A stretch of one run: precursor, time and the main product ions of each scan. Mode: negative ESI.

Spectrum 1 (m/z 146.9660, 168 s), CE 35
56.9434	5
61.9879	100
89.0238	6
100.9250	7
100.9330	8
102.9313	35
102.9371	7
102.9479	6

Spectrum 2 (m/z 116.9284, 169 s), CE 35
99.9252	100
116.9278	91

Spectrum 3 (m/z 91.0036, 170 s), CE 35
51.4515	77
52.1394	80
55.8661	89
59.9134	82
69.3126	81
76.7128	79
79.1828	100
83.7140	87

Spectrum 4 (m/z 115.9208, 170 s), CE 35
83.9303	4
99.9252	100
115.9200	76

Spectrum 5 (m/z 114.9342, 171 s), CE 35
53.0330	7
71.0132	20
71.9906	6
82.9609	7
94.9059	6
97.1347	6
97.9308	100
114.9334	80

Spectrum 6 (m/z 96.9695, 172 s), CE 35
78.9585	91
79.9568	100

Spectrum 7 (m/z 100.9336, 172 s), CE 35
50.7101	93
51.8321	78
58.4333	83
62.4186	78
63.7194	84
64.2235	100
77.0208	85
85.9999	100
95.4297	79

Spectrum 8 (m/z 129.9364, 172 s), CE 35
52.8772	20
53.2928	18
56.1122	18
56.8611	22
61.9879	100
67.3107	19
67.3151	18
88.0398	70
93.1967	21
106.4531	21

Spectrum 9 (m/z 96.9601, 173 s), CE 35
78.9585	36
79.9568	36
96.9595	100

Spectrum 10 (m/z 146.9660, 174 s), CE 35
50.0197	5
61.9878	100
73.9744	5
100.9328	8
101.9234	6
102.9313	29
102.9373	9
135.8416	5
141.9050	6

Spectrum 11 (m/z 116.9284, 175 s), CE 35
99.9252	100
116.9278	98

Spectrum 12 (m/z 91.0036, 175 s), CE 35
66.0208	89
72.9926	95
74.1113	90
76.0828	87
78.5624	85
84.2658	100

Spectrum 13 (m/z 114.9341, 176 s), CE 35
65.9911	6
71.0132	24
80.0110	7
95.0746	6
97.9307	100
114.9334	72

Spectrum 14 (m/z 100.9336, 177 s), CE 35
56.6271	81
60.2443	100
67.1494	100
85.5314	93
86.9288	97

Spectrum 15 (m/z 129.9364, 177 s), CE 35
61.9879	100
79.9867	16
88.0397	62
88.0779	15

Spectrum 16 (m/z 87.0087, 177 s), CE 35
50.7285	30
57.3981	27
58.3913	29
62.4329	25
80.5246	27
87.0081	100

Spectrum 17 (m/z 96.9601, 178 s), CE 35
78.9585	36
79.9568	39
96.9595	100

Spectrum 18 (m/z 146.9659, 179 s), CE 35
61.9879	100
64.0133	6
89.0239	9
100.9329	9
102.9315	37
102.9371	10
145.1243	6

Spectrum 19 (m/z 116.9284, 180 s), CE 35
99.9252	100
116.9278	87

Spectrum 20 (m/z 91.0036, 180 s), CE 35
51.5880	100
54.6448	97
55.6181	99
56.2664	93
62.5202	98
70.5491	84
73.5564	93

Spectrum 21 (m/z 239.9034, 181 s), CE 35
149.9067	42
151.9223	100
167.9176	78
225.9844	29

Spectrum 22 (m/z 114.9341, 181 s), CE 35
71.0132	20
82.9612	7
97.9307	100
114.9334	91

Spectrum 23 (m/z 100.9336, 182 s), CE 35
52.4457	90
60.9938	100
82.6891	89

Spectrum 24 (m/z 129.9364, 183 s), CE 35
50.4968	15
52.0875	14
53.2658	14
58.5013	15
59.4651	14
61.9879	100
70.3913	15
76.4472	17
84.5442	13
88.0397	36

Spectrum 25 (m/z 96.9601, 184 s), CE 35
78.9585	35
79.9568	36
96.9595	100

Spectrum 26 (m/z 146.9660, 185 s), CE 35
61.9879	100
89.0237	6
100.9327	8
102.9313	34
129.0871	6
140.9015	6
146.9645	6

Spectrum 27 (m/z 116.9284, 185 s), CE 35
99.9252	100
116.9278	91

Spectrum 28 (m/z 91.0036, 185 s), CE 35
56.4391	98
56.4660	95
73.1510	96
79.6407	100

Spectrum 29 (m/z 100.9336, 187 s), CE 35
56.9274	93
87.0849	100
95.8807	86

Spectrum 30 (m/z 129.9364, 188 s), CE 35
61.9878	100
74.9039	15
75.9514	14
88.0397	65

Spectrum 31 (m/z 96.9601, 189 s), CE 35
78.9585	33
79.9568	39
96.9595	100

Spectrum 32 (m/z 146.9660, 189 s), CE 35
61.9879	100
63.0048	5
93.9112	5
100.9251	8
101.0045	7
102.9314	45
102.9371	11
104.0301	6
105.0793	6
128.9662	6
139.0700	5

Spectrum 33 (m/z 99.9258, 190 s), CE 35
64.5779	25
73.2986	32
73.7631	26
73.8301	25
74.0141	27
99.9250	100

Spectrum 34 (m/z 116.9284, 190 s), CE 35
99.9252	100
116.9279	89

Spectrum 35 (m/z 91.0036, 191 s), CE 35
53.1716	85
68.7194	98
72.3002	100
77.7575	91
84.1937	86
85.7366	84

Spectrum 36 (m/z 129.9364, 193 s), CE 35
61.9879	100
88.0398	63
98.0043	17
103.9272	15
113.0512	18

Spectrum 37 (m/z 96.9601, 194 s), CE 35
78.9585	32
79.9568	37
96.9595	100

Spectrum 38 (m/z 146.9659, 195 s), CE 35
61.9879	100
74.9158	6
89.0238	8
102.9314	41
102.9481	9

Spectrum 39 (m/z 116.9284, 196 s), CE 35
99.9252	100
116.9278	95

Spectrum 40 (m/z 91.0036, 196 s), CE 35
59.8098	59
62.3379	62
64.4983	62
65.8632	65
70.5169	68
72.9925	100
75.3795	62

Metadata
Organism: Homo sapiens
Acquired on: Thermo Fusion Tribrid Orbitrap
Run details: clinical group: ulcerative colitis; treatment: after FMT-AID; material: colon biopsy; chromatography: Reversed phase; ACQUITY UPLC CSH C18 (100 x 1 mm, 1.7 um); sample source: Biopsy; factor: Post-FMT
Dataset: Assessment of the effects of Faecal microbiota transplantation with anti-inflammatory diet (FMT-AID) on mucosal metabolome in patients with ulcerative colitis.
